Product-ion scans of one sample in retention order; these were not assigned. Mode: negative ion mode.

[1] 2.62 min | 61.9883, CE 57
TOP (over 50%) | 61.988

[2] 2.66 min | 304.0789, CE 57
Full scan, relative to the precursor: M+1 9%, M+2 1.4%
TOP (over 50%) | 61.988
LOW (up to 4%) | 203.919 221.111 261.165

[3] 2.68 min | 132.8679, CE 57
TOP (over 50%) | 132.868
LOW (up to 4%) | 63.040 81.079

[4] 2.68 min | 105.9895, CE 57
TOP (over 50%) | 59.996
MID (4 to 15%) | 105.989
LOW (up to 4%) | 59.830 60.703 73.061 93.439

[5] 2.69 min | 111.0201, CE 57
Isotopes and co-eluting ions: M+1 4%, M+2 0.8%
TOP (over 50%) | 111.020
LOW (up to 4%) | 65.594 68.743 81.558 96.818 102.844 105.856

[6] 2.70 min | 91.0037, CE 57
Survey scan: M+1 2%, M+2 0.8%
TOP (over 50%) | 78.429

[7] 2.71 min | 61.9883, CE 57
TOP (over 50%) | 61.988

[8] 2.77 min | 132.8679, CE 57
TOP (over 50%) | 132.868
LOW (up to 4%) | 66.984 115.980 129.027

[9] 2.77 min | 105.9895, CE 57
TOP (over 50%) | 59.996
MID (4 to 15%) | 105.989
LOW (up to 4%) | 50.646 53.231 95.832

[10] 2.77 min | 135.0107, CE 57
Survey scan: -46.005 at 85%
TOP (over 50%) | 73.080 83.987 88.011

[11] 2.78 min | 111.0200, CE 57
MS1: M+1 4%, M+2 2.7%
TOP (over 50%) | 111.020
MID (4 to 15%) | 50.007 66.333 81.096 95.847

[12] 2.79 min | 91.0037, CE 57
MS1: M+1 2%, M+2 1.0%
TOP (over 50%) | 80.125 81.563

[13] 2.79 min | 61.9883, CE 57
TOP (over 50%) | 61.988

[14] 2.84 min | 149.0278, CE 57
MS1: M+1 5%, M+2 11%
TOP (over 50%) | 64.240 78.935 89.537 90.251 90.861 121.237 149.028

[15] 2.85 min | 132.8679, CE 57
TOP (over 50%) | 132.868
LOW (up to 4%) | 56.465 103.842 118.439

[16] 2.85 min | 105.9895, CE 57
TOP (over 50%) | 59.996
HIGH (15 to 50%) | 105.989
LOW (up to 4%) | 88.172

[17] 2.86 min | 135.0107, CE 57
TOP (over 50%) | 66.776 75.182 80.586

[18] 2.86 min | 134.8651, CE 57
TOP (over 50%) | 134.865
LOW (up to 4%) | 57.307 64.534 71.429

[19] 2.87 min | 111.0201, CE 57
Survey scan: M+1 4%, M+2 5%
TOP (over 50%) | 111.020
MID (4 to 15%) | 55.905 58.543 59.782 67.707 91.330 91.386

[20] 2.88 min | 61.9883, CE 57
TOP (over 50%) | 61.988

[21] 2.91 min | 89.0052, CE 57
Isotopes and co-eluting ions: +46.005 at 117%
TOP (over 50%) | 55.108 69.219 73.514

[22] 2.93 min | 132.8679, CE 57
TOP (over 50%) | 132.868
LOW (up to 4%) | 65.527 66.380 75.798

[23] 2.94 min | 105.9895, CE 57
TOP (over 50%) | 59.996
MID (4 to 15%) | 105.989
LOW (up to 4%) | 70.366 73.604

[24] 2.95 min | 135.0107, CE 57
TOP (over 50%) | 70.732

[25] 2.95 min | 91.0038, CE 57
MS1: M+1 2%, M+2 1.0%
TOP (over 50%) | 52.590 57.315 62.071 70.979 80.480

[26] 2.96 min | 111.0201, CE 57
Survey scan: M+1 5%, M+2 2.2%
TOP (over 50%) | 111.020
MID (4 to 15%) | 75.090 83.992 86.744 96.146 106.666

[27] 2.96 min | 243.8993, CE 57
TOP (over 50%) | 61.988
HIGH (15 to 50%) | 197.906 243.900
LOW (up to 4%) | 89.926 103.921 151.914 215.920

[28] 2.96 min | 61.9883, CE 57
TOP (over 50%) | 61.988

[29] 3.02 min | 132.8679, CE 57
TOP (over 50%) | 132.868
LOW (up to 4%) | 63.301 113.593 114.328 118.440

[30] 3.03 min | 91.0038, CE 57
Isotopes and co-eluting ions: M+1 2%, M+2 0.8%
TOP (over 50%) | 67.880 67.884 68.620 77.349 80.620

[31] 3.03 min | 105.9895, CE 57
TOP (over 50%) | 59.996
MID (4 to 15%) | 105.989
LOW (up to 4%) | 58.337 58.855 88.270

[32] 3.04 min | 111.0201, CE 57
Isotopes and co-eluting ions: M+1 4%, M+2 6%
TOP (over 50%) | 111.020
MID (4 to 15%) | 93.869 94.838

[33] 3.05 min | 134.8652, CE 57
TOP (over 50%) | 134.865
LOW (up to 4%) | 54.321 56.438 71.845 80.711 89.799 130.957

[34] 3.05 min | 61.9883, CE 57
TOP (over 50%) | 61.988

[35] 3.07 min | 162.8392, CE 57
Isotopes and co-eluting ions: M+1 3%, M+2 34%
TOP (over 50%) | 162.839
MID (4 to 15%) | 61.988
LOW (up to 4%) | 107.144

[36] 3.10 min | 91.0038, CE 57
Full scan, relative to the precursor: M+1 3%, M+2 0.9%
TOP (over 50%) | 61.776 86.157

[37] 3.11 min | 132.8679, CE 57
TOP (over 50%) | 132.868
LOW (up to 4%) | 54.621 90.153

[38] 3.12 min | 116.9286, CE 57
TOP (over 50%) | 73.030 99.926 116.929
MID (4 to 15%) | 99.009
LOW (up to 4%) | 100.926

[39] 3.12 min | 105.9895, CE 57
TOP (over 50%) | 59.996
HIGH (15 to 50%) | 105.989
LOW (up to 4%) | 77.107 89.944

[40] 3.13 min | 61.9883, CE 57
TOP (over 50%) | 61.988

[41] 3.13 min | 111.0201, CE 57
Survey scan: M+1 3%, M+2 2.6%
TOP (over 50%) | 111.020
MID (4 to 15%) | 50.614 56.775 56.876 61.454

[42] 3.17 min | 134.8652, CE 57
TOP (over 50%) | 134.865
LOW (up to 4%) | 104.908 107.036

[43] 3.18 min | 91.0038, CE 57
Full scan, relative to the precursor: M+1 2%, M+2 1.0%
TOP (over 50%) | 54.168 72.890 87.515

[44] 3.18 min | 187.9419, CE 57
TOP (over 50%) | 141.868 159.879
HIGH (15 to 50%) | 61.988
MID (4 to 15%) | 99.926 115.921
LOW (up to 4%) | 100.953 116.929 144.943 159.911

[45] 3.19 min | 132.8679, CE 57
TOP (over 50%) | 132.868
LOW (up to 4%) | 58.939 90.074

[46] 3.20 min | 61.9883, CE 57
TOP (over 50%) | 61.988

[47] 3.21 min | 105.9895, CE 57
TOP (over 50%) | 59.996
MID (4 to 15%) | 62.830 105.989
LOW (up to 4%) | 60.387 80.883

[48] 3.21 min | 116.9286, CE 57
TOP (over 50%) | 73.030 99.926 116.929
MID (4 to 15%) | 99.009

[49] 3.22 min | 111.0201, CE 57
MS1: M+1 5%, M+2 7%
TOP (over 50%) | 111.020
MID (4 to 15%) | 84.802 97.268 103.511 105.514

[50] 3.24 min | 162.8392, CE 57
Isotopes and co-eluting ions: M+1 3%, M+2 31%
TOP (over 50%) | 162.839
HIGH (15 to 50%) | 61.988
LOW (up to 4%) | 63.013 118.992 127.861

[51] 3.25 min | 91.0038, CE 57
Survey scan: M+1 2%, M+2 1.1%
TOP (over 50%) | 56.199 56.431 58.503 69.884

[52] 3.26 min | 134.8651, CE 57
TOP (over 50%) | 134.865
LOW (up to 4%) | 108.079

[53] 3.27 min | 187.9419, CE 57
TOP (over 50%) | 141.868 159.879
HIGH (15 to 50%) | 61.988
MID (4 to 15%) | 99.926 115.921
LOW (up to 4%) | 100.953 116.929 159.840 159.910 160.879

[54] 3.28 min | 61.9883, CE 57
TOP (over 50%) | 61.988

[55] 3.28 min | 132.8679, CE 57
TOP (over 50%) | 132.868
LOW (up to 4%) | 51.945 100.857 114.870

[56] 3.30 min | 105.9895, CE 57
TOP (over 50%) | 59.996
MID (4 to 15%) | 105.989
LOW (up to 4%) | 55.489 55.519 59.139 70.166 86.181

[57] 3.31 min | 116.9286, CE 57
TOP (over 50%) | 73.030 99.926 116.929
MID (4 to 15%) | 99.009
LOW (up to 4%) | 100.926

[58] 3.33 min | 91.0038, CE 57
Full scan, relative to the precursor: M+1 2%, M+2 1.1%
TOP (over 50%) | 56.616 73.581 88.083

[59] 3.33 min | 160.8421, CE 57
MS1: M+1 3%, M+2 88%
TOP (over 50%) | 160.842
MID (4 to 15%) | 116.928
LOW (up to 4%) | 61.988 83.907 92.867 99.926

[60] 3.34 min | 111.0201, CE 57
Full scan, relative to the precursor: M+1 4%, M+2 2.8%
TOP (over 50%) | 111.020
MID (4 to 15%) | 85.015

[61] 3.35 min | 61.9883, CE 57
TOP (over 50%) | 61.988

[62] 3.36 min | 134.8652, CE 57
TOP (over 50%) | 134.865
LOW (up to 4%) | 92.951

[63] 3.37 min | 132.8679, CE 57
TOP (over 50%) | 132.868
LOW (up to 4%) | 53.707 56.235 60.480 60.548 66.071 66.829 72.779 83.991 90.324 114.708

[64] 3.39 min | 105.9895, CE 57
TOP (over 50%) | 59.996
MID (4 to 15%) | 105.989
LOW (up to 4%) | 56.980 65.037

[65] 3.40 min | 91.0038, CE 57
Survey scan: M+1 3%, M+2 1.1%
TOP (over 50%) | 68.753

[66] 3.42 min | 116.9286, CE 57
TOP (over 50%) | 73.030 99.926 116.929
MID (4 to 15%) | 99.009 100.926

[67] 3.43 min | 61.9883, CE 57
TOP (over 50%) | 61.988

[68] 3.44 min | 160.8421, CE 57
TOP (over 50%) | 160.842
MID (4 to 15%) | 61.988 116.928
LOW (up to 4%) | 57.907

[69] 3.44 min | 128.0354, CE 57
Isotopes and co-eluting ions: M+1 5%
TOP (over 50%) | 128.035
MID (4 to 15%) | 115.381

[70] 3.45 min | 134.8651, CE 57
TOP (over 50%) | 134.865
LOW (up to 4%) | 123.849

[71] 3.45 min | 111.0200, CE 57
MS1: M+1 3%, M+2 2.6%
TOP (over 50%) | 111.020
MID (4 to 15%) | 53.372 57.813 77.675

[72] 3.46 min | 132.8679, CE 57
TOP (over 50%) | 132.868
LOW (up to 4%) | 108.439 113.353

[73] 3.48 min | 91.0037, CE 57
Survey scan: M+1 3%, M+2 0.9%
TOP (over 50%) | 79.655

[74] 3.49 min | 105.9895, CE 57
TOP (over 50%) | 59.996
MID (4 to 15%) | 105.989
LOW (up to 4%) | 55.924 77.956

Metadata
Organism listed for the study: Eggerthella lenta
Acquired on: Thermo Q Exactive HF hybrid Orbitrap
Sample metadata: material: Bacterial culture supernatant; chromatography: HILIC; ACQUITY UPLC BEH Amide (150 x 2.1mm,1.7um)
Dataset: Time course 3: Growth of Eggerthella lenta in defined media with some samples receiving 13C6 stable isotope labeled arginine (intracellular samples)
